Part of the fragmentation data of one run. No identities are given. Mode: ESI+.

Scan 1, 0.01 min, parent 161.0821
54.035=16%
66.055=3%
68.050=30%
69.045=7%
79.030=12%
92.050=5%
93.045=69%
94.040=3%
95.061=22%
96.045=23%
107.061=4%
108.056=7%
111.055=4%
119.061=20%
120.056=80%
121.064=27%
134.071=16%
161.082=100%

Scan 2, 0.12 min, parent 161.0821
54.034=10%
67.030=10%
68.050=40%
69.045=12%
79.030=9%
92.050=9%
93.045=74%
95.061=26%
96.045=28%
107.060=8%
119.061=14%
120.056=100%
121.064=13%
134.071=22%
161.082=91%

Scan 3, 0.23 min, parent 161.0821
54.035=8%
68.050=31%
69.045=6%
79.030=8%
92.050=8%
93.045=53%
95.061=23%
96.045=21%
108.056=8%
110.060=4%
111.056=6%
119.061=9%
120.056=81%
121.063=27%
134.071=19%
161.082=100%

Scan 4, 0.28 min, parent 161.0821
54.034=15%
68.050=31%
79.030=16%
93.045=63%
95.061=19%
96.045=23%
97.893=4%
111.055=5%
119.061=20%
120.056=78%
121.064=31%
121.071=4%
134.071=21%
161.082=100%

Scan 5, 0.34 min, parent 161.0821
54.035=8%
68.050=34%
69.045=7%
73.049=5%
74.002=5%
79.030=8%
85.092=5%
93.045=64%
95.061=24%
96.045=27%
111.055=9%
119.060=22%
120.056=79%
121.064=26%
134.071=10%
136.050=6%
150.011=6%
161.082=100%

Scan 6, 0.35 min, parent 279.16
120.837=7%
128.991=6%
149.023=100%

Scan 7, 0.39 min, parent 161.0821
54.035=6%
66.035=5%
68.050=40%
69.045=5%
79.030=5%
92.050=6%
93.045=70%
95.061=19%
96.045=25%
108.056=9%
111.056=5%
116.992=4%
119.061=33%
120.056=75%
121.064=23%
134.071=10%
144.056=5%
161.082=100%

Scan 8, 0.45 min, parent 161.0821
54.035=14%
56.050=3%
61.946=4%
68.050=45%
69.045=12%
79.030=8%
92.050=7%
93.045=63%
95.061=21%
96.045=23%
111.055=13%
119.061=26%
120.056=84%
121.064=26%
134.071=19%
136.049=5%
161.082=100%

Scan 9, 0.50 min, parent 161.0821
54.035=6%
67.030=9%
68.050=46%
79.029=7%
92.050=20%
93.045=67%
95.061=25%
96.045=30%
111.056=9%
119.060=12%
120.056=84%
121.064=25%
134.071=8%
135.953=5%
161.082=100%

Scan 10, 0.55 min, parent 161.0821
54.034=12%
67.030=8%
68.050=32%
79.030=13%
93.045=72%
95.061=12%
96.045=31%
108.056=8%
111.055=8%
119.061=27%
120.056=74%
121.064=14%
134.071=13%
161.082=100%

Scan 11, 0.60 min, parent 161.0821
54.035=6%
57.045=4%
64.931=24%
67.030=4%
68.050=40%
69.045=4%
79.030=10%
92.050=5%
93.045=72%
95.061=18%
96.045=20%
108.056=4%
111.056=5%
119.060=8%
120.056=66%
121.064=22%
134.072=16%
161.082=100%

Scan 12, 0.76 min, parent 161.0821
54.035=8%
68.050=25%
79.030=6%
92.050=7%
93.045=56%
95.061=12%
96.045=12%
111.055=7%
119.061=11%
120.056=72%
121.064=22%
134.071=8%
161.082=100%

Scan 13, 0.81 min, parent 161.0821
54.035=7%
67.030=7%
68.050=26%
69.045=6%
79.030=19%
80.037=5%
92.050=6%
93.045=48%
95.061=12%
96.045=14%
105.070=6%
107.060=5%
111.055=6%
119.061=14%
120.056=74%
121.064=45%
134.071=20%
161.082=100%

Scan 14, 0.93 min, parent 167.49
61.011=25%
62.019=6%
62.991=13%
71.930=10%
72.938=9%
78.014=24%
79.022=50%
89.940=5%
90.948=17%
114.986=7%
116.909=18%
123.992=5%
134.920=100%
134.956=9%
143.967=7%
150.951=15%
152.930=32%
157.011=33%

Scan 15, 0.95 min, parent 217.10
61.011=10%
139.000=5%
157.011=100%
158.014=2%
199.004=2%

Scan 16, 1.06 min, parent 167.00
61.011=21%
62.991=9%
71.930=10%
72.938=9%
78.014=18%
79.022=47%
89.940=7%
90.948=15%
116.909=18%
120.081=7%
134.920=100%
139.000=10%
141.016=10%
142.967=35%
143.967=12%
150.951=10%
152.930=34%
157.011=63%

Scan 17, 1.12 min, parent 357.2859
67.021=2%
96.081=15%
113.108=2%
114.092=93%
131.118=30%
198.086=2%
209.165=20%
226.191=11%
227.175=100%
228.159=2%
228.179=8%
244.202=55%
245.206=8%
322.249=12%
339.276=13%
340.258=31%
341.263=3%
357.286=47%

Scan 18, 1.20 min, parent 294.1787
216.978=2%
234.988=12%
294.179=100%

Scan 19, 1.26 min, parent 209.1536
55.055=45%
81.070=17%
83.050=100%
83.086=44%
93.070=13%
107.086=34%
109.101=26%
121.101=69%
123.117=16%
125.096=17%
149.132=13%
151.112=35%
163.148=17%
167.143=69%
185.928=23%
185.963=15%
203.938=58%
209.154=21%

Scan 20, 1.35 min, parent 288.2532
62.061=13%
69.070=9%
84.081=2%
85.065=4%
102.092=100%
103.095=4%
123.117=4%
128.107=4%
184.169=3%
202.180=22%
203.184=1%
288.253=35%

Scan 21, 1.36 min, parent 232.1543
55.055=4%
65.886=2%
69.070=3%
83.049=2%
96.081=5%
101.060=4%
114.092=100%
115.075=4%
115.095=5%
132.102=20%
214.144=25%
215.147=3%

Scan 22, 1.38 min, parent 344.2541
89.060=17%
96.081=6%
113.108=1%
114.091=100%
115.095=6%
131.118=20%
133.086=5%
195.149=1%
214.144=3%
226.191=2%
227.175=35%
228.160=14%
228.180=4%
244.202=15%
245.205=1%
325.191=3%
326.244=15%
327.226=11%

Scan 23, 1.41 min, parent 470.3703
96.081=30%
113.107=7%
114.092=100%
131.118=22%
209.165=50%
226.192=22%
227.175=93%
228.159=8%
228.179=6%
244.201=50%
322.249=37%
339.275=17%
340.259=52%
357.286=66%
452.360=18%
453.344=26%
454.343=6%
470.371=54%

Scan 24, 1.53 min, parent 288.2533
62.061=30%
69.070=10%
81.070=1%
84.081=7%
85.065=2%
102.092=47%
123.117=2%
128.107=3%
146.118=2%
148.133=5%
166.158=1%
184.170=39%
185.173=3%
188.164=22%
189.167=1%
202.180=36%
203.184=2%
288.253=100%

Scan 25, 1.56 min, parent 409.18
180.869=1%
269.127=1%
409.183=100%

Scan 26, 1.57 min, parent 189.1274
69.034=3%
79.022=7%
105.070=4%
119.086=15%
133.065=3%
133.101=4%
137.012=4%
144.947=16%
145.101=23%
147.080=9%
147.117=25%
156.093=32%
159.116=15%
165.007=7%
171.117=88%
172.120=10%
174.104=9%
189.127=100%

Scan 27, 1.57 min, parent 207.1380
81.070=8%
85.029=100%
105.070=7%
107.086=4%
109.101=17%
119.086=9%
121.101=9%
123.117=83%
125.060=9%
145.101=7%
147.080=4%
147.117=15%
149.096=27%
151.076=6%
174.985=4%
184.969=29%
189.127=12%
207.138=30%

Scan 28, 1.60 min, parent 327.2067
58.066=5%
70.066=2%
89.060=2%
94.066=2%
111.081=3%
114.092=4%
146.060=3%
160.075=5%
166.122=4%
168.138=2%
174.091=4%
180.139=2%
212.107=2%
255.150=6%
270.148=6%
284.164=10%
296.164=12%
327.207=100%

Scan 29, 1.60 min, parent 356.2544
69.071=2%
85.065=11%
96.081=7%
112.076=1%
113.060=10%
113.107=2%
114.092=100%
115.076=2%
115.095=4%
131.118=11%
190.122=5%
207.149=2%
208.133=20%
209.137=2%
226.191=3%
227.175=13%
228.159=2%
244.202=5%

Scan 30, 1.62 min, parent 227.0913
55.018=4%
73.029=50%
105.070=2%
114.091=7%
123.044=9%
140.047=46%
142.950=4%
155.070=35%
157.019=2%
165.006=3%
166.007=4%
167.003=13%
179.071=2%
181.049=100%
181.084=6%
182.053=9%
203.938=3%
209.081=11%

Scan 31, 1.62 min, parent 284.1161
65.882=16%
89.060=68%
111.039=11%
224.927=100%

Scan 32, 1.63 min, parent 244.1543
69.070=1%
85.065=73%
86.069=3%
113.060=43%
114.064=2%
114.092=100%
115.095=5%
132.102=17%
166.996=2%
185.004=1%

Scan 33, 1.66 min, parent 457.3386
96.081=9%
114.092=100%
115.095=5%
131.118=12%
209.165=7%
226.190=2%
227.175=47%
228.160=17%
228.180=4%
244.202=20%
308.232=2%
327.228=8%
339.276=4%
340.259=12%
341.243=4%
357.284=8%
439.329=16%
440.319=9%

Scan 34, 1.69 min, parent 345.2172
56.027=2%
114.091=5%
136.841=2%
156.139=20%
168.138=10%
183.819=2%
190.086=54%
191.089=4%
250.044=2%
258.800=2%
312.181=4%
327.206=60%
328.211=9%
345.217=100%

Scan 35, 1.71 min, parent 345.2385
55.055=3%
63.984=7%
63.988=3%
69.070=3%
96.081=8%
101.060=3%
114.091=100%
115.075=4%
115.095=5%
132.102=16%
190.086=5%
214.144=3%
227.175=9%
228.159=64%
229.163=6%
245.186=19%
327.202=5%
327.227=18%

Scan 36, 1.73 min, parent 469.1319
175.037=14%
188.228=6%
224.786=6%
299.297=6%
317.083=92%
318.085=6%
427.693=6%
469.131=100%

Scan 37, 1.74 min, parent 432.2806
87.045=5%
89.060=100%
101.866=3%
133.086=33%
344.090=3%

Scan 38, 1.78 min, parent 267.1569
57.070=6%
73.047=35%
91.058=74%
146.029=5%
159.114=5%
166.045=11%
173.060=6%
181.069=6%
185.061=5%
208.092=45%
209.812=6%
220.885=11%
239.147=39%
267.158=100%

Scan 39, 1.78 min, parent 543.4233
114.091=100%
200.808=5%
227.176=10%
228.159=7%
244.201=6%
264.274=5%
340.258=6%
477.908=7%

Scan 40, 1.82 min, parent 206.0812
63.930=8%
118.066=5%
146.060=46%
147.068=5%
154.050=9%
162.091=1%
164.070=3%
174.055=100%
175.058=7%
178.086=5%
182.914=2%
206.081=38%

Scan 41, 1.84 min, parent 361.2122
63.977=20%
63.981=18%
96.081=4%
112.113=3%
124.112=9%
140.106=9%
154.123=5%
156.138=5%
168.138=74%
169.146=24%
271.145=4%
299.175=16%
325.190=3%
327.206=23%
328.214=4%
343.202=17%
344.208=21%
361.212=100%

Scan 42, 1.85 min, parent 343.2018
79.022=2%
87.044=2%
90.996=1%
95.050=1%
114.092=5%
144.081=70%
145.084=6%
150.055=8%
156.138=6%
166.123=2%
168.138=14%
187.123=2%
188.071=10%
243.113=1%
325.191=19%
326.195=3%
327.208=13%
343.202=100%

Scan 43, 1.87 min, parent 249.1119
129.070=19%
131.086=28%
145.065=6%
157.065=14%
159.080=69%
160.084=6%
161.096=21%
171.080=16%
173.059=7%
187.075=49%
188.925=7%
189.091=26%
199.075=10%
204.078=27%
216.078=14%
221.117=6%
231.102=21%
249.112=100%

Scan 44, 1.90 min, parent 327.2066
58.066=2%
64.971=2%
114.092=3%
152.107=1%
154.123=22%
160.075=2%
166.123=11%
174.091=76%
175.095=6%
188.107=2%
239.154=1%
266.154=3%
284.165=3%
296.165=1%
298.181=4%
309.194=4%
310.176=4%
327.207=100%

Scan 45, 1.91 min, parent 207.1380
81.070=8%
85.029=100%
105.070=5%
107.086=7%
109.101=18%
119.085=7%
121.101=11%
123.117=80%
124.120=7%
125.060=11%
145.101=5%
147.080=6%
147.117=12%
149.096=24%
151.075=6%
184.969=11%
189.127=13%
207.138=31%

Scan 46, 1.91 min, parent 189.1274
69.034=2%
105.070=6%
119.086=11%
129.070=2%
131.086=4%
133.101=4%
144.947=5%
145.101=21%
147.080=10%
147.117=29%
156.093=29%
159.117=15%
161.096=5%
165.007=2%
171.117=77%
172.120=9%
174.104=9%
189.127=100%

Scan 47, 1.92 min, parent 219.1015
129.070=12%
131.085=28%
134.956=14%
141.070=15%
150.950=10%
152.967=6%
157.011=8%
157.065=16%
159.080=30%
169.065=13%
174.067=51%
175.075=10%
186.067=10%
189.091=100%
190.094=10%
192.962=19%
201.091=39%
219.101=39%

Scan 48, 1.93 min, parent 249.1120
105.070=18%
109.065=10%
119.086=27%
129.070=17%
131.086=37%
147.117=47%
148.120=12%
157.065=17%
159.081=76%
160.083=10%
161.096=17%
171.080=17%
175.075=9%
187.075=48%
189.091=29%
204.078=38%
231.101=21%
249.112=100%

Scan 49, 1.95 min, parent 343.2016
89.060=5%
114.091=5%
144.082=4%
152.107=5%
154.123=9%
156.138=6%
190.086=21%
239.202=4%
254.155=4%
288.704=3%
325.191=100%
326.198=95%
327.203=16%
343.202=88%

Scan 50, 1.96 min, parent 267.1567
73.047=17%
91.058=26%
166.045=5%
168.958=4%
181.068=4%
208.091=18%
209.094=3%
220.884=3%
239.146=13%
249.145=4%
267.157=100%

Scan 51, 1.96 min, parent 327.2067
58.066=8%
64.976=4%
89.060=1%
96.081=5%
114.092=42%
115.095=4%
144.081=3%
170.096=4%
174.091=5%
199.123=4%
226.123=6%
228.159=4%
239.154=8%
266.153=13%
283.180=9%
284.164=2%
309.195=15%
327.206=100%

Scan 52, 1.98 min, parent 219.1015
129.070=17%
131.086=30%
134.956=12%
141.070=19%
150.951=15%
157.065=17%
158.072=8%
159.080=29%
169.065=13%
174.067=55%
175.075=11%
186.067=13%
189.091=100%
190.095=13%
191.107=10%
192.962=24%
201.091=40%
219.102=43%

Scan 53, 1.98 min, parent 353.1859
53.958=1%
55.079=1%
61.011=2%
113.937=2%
114.092=2%
138.091=6%
150.091=2%
158.096=8%
170.096=25%
171.794=2%
182.081=12%
184.112=3%
198.091=6%
202.086=11%
230.117=13%
305.934=2%
321.160=2%
353.186=100%

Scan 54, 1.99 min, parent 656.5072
58.972=5%
89.061=5%
96.082=7%
114.091=100%
133.985=6%
226.191=10%
227.175=37%
228.160=36%
326.154=6%
339.277=7%
340.260=9%
341.244=29%
357.288=18%
452.360=6%
453.457=6%

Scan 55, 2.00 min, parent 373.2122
58.066=3%
114.091=3%
154.122=23%
156.138=100%
157.141=9%
174.055=4%
198.149=13%
202.086=11%
240.138=25%
284.164=38%
294.954=9%
302.175=18%
325.191=3%
337.191=4%
341.185=31%
355.200=16%
356.206=3%
373.214=15%

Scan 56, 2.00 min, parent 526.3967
96.081=4%
113.107=4%
114.091=100%
115.095=4%
131.118=5%
169.133=4%
209.165=8%
226.192=5%
227.175=21%
228.159=16%
244.202=8%
322.248=5%
339.276=4%
340.258=8%
341.241=7%
357.286=7%
452.359=3%

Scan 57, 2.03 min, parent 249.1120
129.070=25%
131.086=26%
133.101=6%
157.065=15%
159.080=72%
161.096=19%
169.076=6%
170.072=6%
171.080=17%
187.075=47%
188.925=11%
189.090=26%
199.076=11%
204.078=37%
216.078=11%
226.955=6%
231.102=18%
249.112=100%

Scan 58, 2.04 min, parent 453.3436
83.086=5%
96.081=5%
100.112=85%
114.092=24%
182.154=8%
209.165=100%
210.149=82%
211.152=6%
226.191=33%
227.176=11%
228.159=8%
321.171=4%
326.279=19%
336.228=21%
435.333=22%
453.344=59%

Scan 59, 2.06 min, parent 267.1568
50.056=4%
73.047=37%
91.058=68%
99.045=6%
161.878=5%
166.044=9%
208.091=30%
220.885=6%
239.146=40%
267.158=100%

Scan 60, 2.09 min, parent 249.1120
129.070=23%
131.085=35%
143.085=9%
145.065=7%
157.065=20%
159.080=71%
160.084=7%
161.096=20%
171.080=19%
187.075=59%
188.079=8%
189.091=31%
199.075=11%
204.078=37%
216.078=12%
221.117=7%
231.101=22%
249.112=100%

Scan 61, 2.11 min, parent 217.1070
55.055=10%
83.050=18%
83.086=3%
85.065=5%
87.045=5%
89.024=4%
89.060=8%
101.060=13%
111.044=61%
112.048=3%
127.075=8%
129.055=11%
155.070=100%
156.074=8%
157.011=5%
173.081=41%
174.084=3%
217.107=21%

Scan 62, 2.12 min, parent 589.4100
588.410=100%
589.413=81%

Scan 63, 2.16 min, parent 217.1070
55.055=10%
61.011=3%
83.050=19%
85.065=5%
87.044=4%
89.024=5%
89.060=9%
101.060=15%
111.044=64%
112.048=3%
127.075=7%
129.055=13%
155.070=100%
156.073=8%
157.011=30%
173.081=44%
199.097=3%
217.107=27%

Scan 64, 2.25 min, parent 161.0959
55.055=2%
69.034=2%
91.055=11%
93.070=3%
105.070=41%
106.074=3%
107.049=1%
117.070=2%
118.066=2%
119.086=5%
128.062=1%
131.086=5%
133.065=2%
133.101=100%
134.105=10%
143.085=4%
146.072=3%
161.096=41%

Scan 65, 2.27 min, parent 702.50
64.280=2%
702.497=100%

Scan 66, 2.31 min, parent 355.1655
69.071=1%
91.058=2%
96.081=1%
114.092=14%
228.159=1%
253.097=21%
254.100=1%
281.092=6%
281.127=2%
282.136=10%
308.899=1%
309.122=1%
310.131=5%
311.137=2%
325.154=14%
326.158=1%
337.156=7%
355.165=100%

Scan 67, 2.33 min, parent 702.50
64.283=5%
702.496=100%

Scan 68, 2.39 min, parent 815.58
64.080=1%
64.083=5%
815.580=100%

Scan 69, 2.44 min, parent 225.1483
57.070=9%
71.050=20%
83.086=11%
95.086=9%
97.065=18%
99.044=100%
107.086=36%
109.065=20%
121.101=22%
123.081=18%
123.117=24%
125.096=9%
149.096=9%
165.007=12%
165.127=12%
167.107=14%
183.138=37%
207.137=7%

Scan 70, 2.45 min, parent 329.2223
95.086=3%
110.097=1%
121.101=1%
154.123=2%
156.138=36%
157.142=2%
160.076=3%
162.091=1%
168.138=17%
169.142=1%
174.091=100%
175.095=7%
188.107=16%
189.111=1%
300.196=4%
312.195=8%
313.198=2%
329.222=64%

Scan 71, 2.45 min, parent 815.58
61.952=1%
122.946=1%
352.734=1%
438.518=1%
762.238=1%
815.580=100%

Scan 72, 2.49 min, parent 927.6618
927.661=100%

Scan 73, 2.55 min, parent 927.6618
927.662=100%

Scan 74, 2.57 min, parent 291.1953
55.055=56%
67.055=51%
79.055=57%
81.070=99%
93.070=47%
95.086=39%
105.070=45%
107.086=39%
119.086=100%
121.065=49%
121.101=41%
131.085=51%
135.081=66%
145.101=48%
147.080=66%
149.096=49%
273.184=54%
291.195=82%

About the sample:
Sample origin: Euphorbiaceae
MS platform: Q-Exactive Plus
Preparation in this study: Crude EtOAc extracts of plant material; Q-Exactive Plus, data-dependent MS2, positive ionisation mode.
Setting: New Caledonia
Method: Q-Exactive Plus, ddMS2, positive mode
Material: plant crude extract
Extract: ethyl acetate
Dataset: New Caledonian Euphorbiaceae part1
